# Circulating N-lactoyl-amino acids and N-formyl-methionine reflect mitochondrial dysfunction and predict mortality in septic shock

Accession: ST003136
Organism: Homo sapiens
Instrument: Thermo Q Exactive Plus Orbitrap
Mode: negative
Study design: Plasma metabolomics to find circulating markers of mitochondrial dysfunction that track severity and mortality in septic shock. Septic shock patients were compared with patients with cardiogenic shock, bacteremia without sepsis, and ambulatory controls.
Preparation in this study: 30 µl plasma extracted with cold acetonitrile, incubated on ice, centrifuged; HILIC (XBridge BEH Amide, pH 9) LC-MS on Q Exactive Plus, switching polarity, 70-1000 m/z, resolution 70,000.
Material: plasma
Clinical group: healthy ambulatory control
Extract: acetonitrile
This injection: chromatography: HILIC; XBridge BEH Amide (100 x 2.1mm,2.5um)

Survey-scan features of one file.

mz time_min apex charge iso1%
162.056 2.40 1.0e5 - -
216.124 2.40 9.1e4 - -
223.134 2.40 9.0e4 - -
379.190 2.40 6.3e4 - -
527.319 2.40 5.7e4 - -
275.056 2.40 3.9e4 - -
194.046 2.42 9.8e4 - -
169.051 2.42 4.0e4 - -
195.139 2.42 4.0e4 - -
498.263 2.46 8.2e4 - -
146.966 2.46 6.6e4 - -
260.064 2.46 4.1e4 - -
477.282 2.48 4.2e5 - -
526.315 2.48 2.1e5 - -
145.014 2.48 8.5e4 - -
322.203 2.48 3.9e4 - -
226.049 2.48 3.7e4 - -
196.038 2.50 6.5e4 - -
433.281 2.50 5.8e4 - -
243.064 2.50 4.5e4 - -
512.269 2.52 1.5e5 1 27
429.079 2.52 1.4e5 - -
263.044 2.52 9.2e4 - -
187.024 2.52 9.2e4 - -
256.059 2.52 7.1e4 - -
258.044 2.52 3.7e4 - -
87.009 2.54 8.5e5 - -
452.279 2.54 4.0e5 1 24
149.028 2.54 3.4e5 - -
97.030 2.54 1.9e5 - -
169.123 2.54 1.1e5 - -
159.066 2.54 8.8e4 - -
108.022 2.54 8.8e4 - -
474.263 2.54 7.0e4 - -
158.028 2.54 5.5e4 - -
163.018 2.54 4.4e4 - -
153.019 2.54 4.2e4 - -
182.989 2.54 3.8e4 - -
219.966 2.54 3.7e4 - -
254.623 2.56 4.3e5 - -
233.019 2.56 2.0e5 - -
213.086 2.56 2.0e5 2 28
141.019 2.56 1.6e5 - -
469.227 2.56 1.6e5 - -
143.071 2.56 1.3e5 - -
88.004 2.56 1.3e5 - -
181.087 2.56 1.3e5 - -
166.059 2.56 1.2e5 - -
325.130 2.56 9.9e4 - -
217.969 2.56 9.7e4 - -
112.041 2.56 9.1e4 - -
166.039 2.56 8.8e4 - -
327.155 2.56 8.7e4 - -
375.145 2.56 8.1e4 - -
163.040 2.56 8.0e4 - -
503.323 2.56 7.8e4 - -
227.068 2.56 7.7e4 - -
180.067 2.56 7.5e4 - -
203.129 2.56 7.2e4 - -
195.115 2.56 7.1e4 - -
175.098 2.56 7.0e4 - -
144.067 2.56 6.6e4 - -
199.007 2.56 6.5e4 - -
337.039 2.56 6.4e4 - -
190.051 2.56 6.1e4 - -
121.066 2.56 5.9e4 - -
128.072 2.56 5.4e4 - -
230.103 2.56 5.4e4 - -
343.140 2.56 5.2e4 - -
269.140 2.56 5.0e4 - -
185.046 2.56 4.9e4 - -
285.207 2.56 4.7e4 - -
510.253 2.56 4.5e4 - -
184.000 2.56 4.4e4 - -
225.077 2.56 4.3e4 - -
409.187 2.56 4.3e4 - -
156.955 2.56 4.2e4 - -
128.010 2.56 4.1e4 - -
297.171 2.56 4.0e4 - -
411.203 2.56 3.7e4 - -
167.108 2.56 3.6e4 - -
119.017 2.58 7.6e5 1 6
103.004 2.58 6.5e5 - -
192.067 2.58 6.4e5 1 11
231.022 2.58 6.1e5 - -
89.025 2.58 5.7e5 - -
317.059 2.58 5.3e5 1 21
202.055 2.58 4.4e5 1 10
175.025 2.58 4.4e5 1 7
471.242 2.58 4.2e5 1 26
76.970 2.58 3.8e5 - -
209.046 2.58 3.2e5 - -
196.994 2.58 2.6e5 - -
92.035 2.58 2.6e5 - -
328.162 2.58 2.5e5 2 34
281.040 2.58 2.2e5 2 29
265.108 2.58 2.2e5 - -
154.947 2.58 2.1e5 - -
99.007 2.58 2.1e5 - -
103.015 2.58 2.1e5 - -
